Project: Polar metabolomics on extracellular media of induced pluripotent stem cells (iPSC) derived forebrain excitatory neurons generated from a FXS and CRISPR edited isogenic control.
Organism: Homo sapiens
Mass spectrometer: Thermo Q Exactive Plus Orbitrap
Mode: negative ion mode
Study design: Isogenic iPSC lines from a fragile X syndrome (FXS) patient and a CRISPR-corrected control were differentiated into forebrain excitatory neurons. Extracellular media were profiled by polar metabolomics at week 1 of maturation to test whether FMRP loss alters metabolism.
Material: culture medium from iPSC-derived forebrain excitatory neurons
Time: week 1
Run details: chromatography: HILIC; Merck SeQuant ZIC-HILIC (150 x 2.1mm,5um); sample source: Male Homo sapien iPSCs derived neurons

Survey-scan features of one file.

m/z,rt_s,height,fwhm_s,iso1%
82.028,137,8.7e5,24,-
234.113,137,7.1e5,7,10
568.055,138,4.1e5,18,34
242.176,140,4.0e5,7,14
129.091,143,2.1e6,9,7
307.134,143,3.0e6,7,13
106.040,144,1.2e7,33,-
118.040,144,1.3e6,17,-
130.040,144,1.1e6,20,-
90.008,144,6.9e5,20,-
136.051,144,6.8e5,9,-
867.225,144,5.5e5,7,45
80.964,144,4.6e5,16,-
398.087,146,2.3e7,7,15
92.024,146,8.2e5,9,-
797.183,146,4.4e5,7,37
207.012,146,2.7e5,9,-
285.126,148,8.2e5,5,15
81.044,148,6.8e5,24,-
129.055,150,3.0e7,9,7
115.075,150,1.9e6,9,7
218.082,150,5.0e5,7,-
213.963,150,3.3e5,10,-
486.140,150,6.5e5,6,19
87.044,151,1.1e6,7,-
166.053,153,1.0e6,37,-
160.896,154,3.9e6,9,3
118.903,156,1.3e7,13,1
116.906,156,1.3e7,13,-
164.890,156,1.4e6,13,-
87.044,156,9.6e5,14,-
136.051,156,7.7e5,34,-
105.045,156,7.6e5,6,-
122.897,156,5.1e5,13,-
222.897,156,3.6e5,13,-
224.894,156,3.3e5,11,-
135.044,157,1.6e6,23,-
80.964,157,4.8e5,9,-
130.086,158,5.3e5,43,-
123.055,160,5.4e5,6,-
398.087,161,2.5e7,46,16
797.183,161,1.3e6,36,35
105.045,161,8.8e5,6,-
420.069,161,3.6e5,55,17
90.008,163,7.1e5,26,-
184.062,163,3.3e5,157,-
498.013,167,4.3e5,46,-
121.051,170,1.2e6,19,-
105.045,170,9.7e5,14,-
166.053,170,9.6e5,11,-
87.044,170,7.5e5,7,-
82.028,171,9.3e5,19,-
80.964,171,4.5e5,27,-
115.039,176,1.7e6,16,6
87.044,177,6.9e5,9,-
101.060,177,4.1e5,37,-
82.028,180,8.2e5,6,-
222.099,181,8.3e5,16,9
194.104,183,6.6e5,17,-
106.040,186,1.5e7,26,5
132.056,186,3.4e6,130,8
83.024,186,3.3e6,34,-
109.039,186,3.0e6,32,6
91.029,186,1.8e6,74,-
118.040,186,1.4e6,137,-
82.028,186,1.3e6,43,4
121.051,186,1.3e6,36,6
120.056,186,1.2e6,60,8
92.024,186,1.2e6,43,5
134.035,186,1.2e6,114,-
105.045,186,1.1e6,11,8
122.035,186,9.8e5,60,5
136.051,186,9.4e5,13,-
123.055,186,8.2e5,133,6
124.050,186,8.2e5,92,-
81.044,186,6.9e5,131,-
108.019,186,5.9e5,91,-
93.008,186,5.7e5,153,-
99.019,186,5.0e5,160,-
177.077,186,4.8e5,157,-
149.046,186,4.4e5,157,-
138.066,186,4.2e5,163,-
190.073,186,3.3e5,157,-
216.089,186,3.2e5,186,-
135.055,186,2.9e5,167,-
117.020,186,2.8e5,89,-
101.060,189,4.6e5,32,-
82.945,191,3.3e6,6,-
84.942,193,4.3e6,6,-
130.929,193,1.5e6,6,-
135.011,194,1.2e6,16,11
121.028,194,3.9e5,46,-
353.049,196,6.7e6,16,-
80.964,196,4.1e5,11,-
355.045,197,3.1e5,14,26
126.935,199,3.1e7,13,2
130.929,199,3.6e6,6,2
354.052,199,1.4e6,16,11
84.942,200,7.4e6,9,1
83.024,200,2.3e6,17,-
